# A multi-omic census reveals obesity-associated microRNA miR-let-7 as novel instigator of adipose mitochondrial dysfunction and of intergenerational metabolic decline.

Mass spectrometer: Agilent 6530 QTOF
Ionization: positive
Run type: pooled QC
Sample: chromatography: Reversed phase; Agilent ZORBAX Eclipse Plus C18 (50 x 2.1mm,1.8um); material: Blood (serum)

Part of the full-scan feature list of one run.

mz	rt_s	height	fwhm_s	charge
149.128	500	1.4e3	6	-
643.110	500	1.4e3	2	-
779.091	500	8.3e2	2	-
118.123	500	8.2e2	2	-
178.125	500	7.2e2	4	-
609.275	500	7.2e2	3	-
439.152	501	3.6e3	3	1
421.223	501	2.1e3	2	-
507.138	501	2.1e3	2	1
443.209	501	1.7e3	3	-
575.123	501	1.6e3	2	-
336.311	501	1.3e3	2	-
186.009	501	8.9e2	1	-
582.868	501	8.2e2	4	-
355.284	501	8.1e2	3	-
174.938	501	7.6e2	6	-
106.086	501	7.3e2	6	-
182.190	501	2.1e3	3	-
273.167	501	1.6e3	4	-
331.209	501	1.2e3	4	1
711.099	501	8.5e2	3	-
460.294	501	7.5e2	2	-
438.374	501	7.2e2	4	-
122.095	501	1.3e3	2	-
200.239	501	1.3e3	2	-
434.202	501	1.1e3	2	-
270.314	501	1.0e3	2	-
342.373	502	4.4e3	2	1
304.301	502	3.2e3	2	-
298.347	502	1.7e3	2	-
274.277	502	1.6e3	3	-
230.254	502	1.5e3	3	-
380.338	502	1.2e3	3	-
478.319	502	8.8e2	2	-
402.364	502	1.0e3	2	-
290.271	502	7.0e2	2	-
149.124	502	7.9e2	4	-
114.067	503	1.6e3	6	-
118.087	503	1.4e3	5	-
122.053	503	2.4e3	61	-
391.280	503	1.1e3	3	-
458.281	503	1.8e3	26	-
121.141	503	1.4e3	6	-
455.305	503	1.1e3	5	-
121.170	503	9.4e2	5	-
430.388	504	9.6e2	2	-
150.027	504	8.8e2	2	-
140.066	504	7.9e2	3	-
293.178	504	3.0e3	2	-
915.417	504	7.5e2	24	-
261.130	504	7.4e2	3	-
393.299	504	7.3e2	12	-
684.202	505	8.1e2	4	-
388.392	505	2.0e3	2	1
443.304	505	1.4e3	3	-
997.685	505	8.4e2	17	-
85.102	506	3.0e3	39	-
899.441	506	1.7e3	11	1
121.140	506	1.4e3	6	-
227.123	506	1.1e3	5	-
276.169	506	1.4e3	20	-
57.071	506	1.3e3	17	-
335.220	506	1.2e3	4	-
663.451	506	8.3e2	8	-
482.400	506	7.5e2	5	-
407.203	506	7.5e2	3	-
274.272	506	7.3e2	4	-
294.182	507	7.3e2	7	-
167.031	507	7.0e2	4	-
227.127	507	1.2e3	8	-
894.491	507	1.1e3	7	-
435.333	507	9.5e2	14	-
405.300	508	9.9e2	17	-
294.178	508	8.6e2	7	-
128.152	508	7.8e2	14	-
480.234	508	1.4e3	15	-
145.077	508	1.4e3	6	-
770.852	508	1.0e3	11	-
455.300	508	1.6e3	4	-
391.286	508	1.6e3	16	-
894.486	509	9.8e2	19	-
341.385	509	7.3e2	1	-
471.266	509	7.1e2	3	-
861.609	509	9.5e2	11	-
147.983	509	1.0e3	3	-
426.312	509	8.1e2	11	-
446.887	509	7.9e2	10	-
135.003	509	7.4e2	2	-
678.470	509	7.0e2	9	-
645.462	510	8.7e2	4	-
941.705	510	7.6e2	17	-
455.292	511	1.7e3	6	-
899.442	511	1.4e3	18	-
703.477	511	9.1e2	6	-
766.528	511	8.4e2	9	-
229.271	511	9.0e2	12	-
468.433	512	8.6e2	2	-
974.800	512	8.0e2	7	-
450.316	512	6.9e2	5	-
417.299	512	1.9e3	31	-
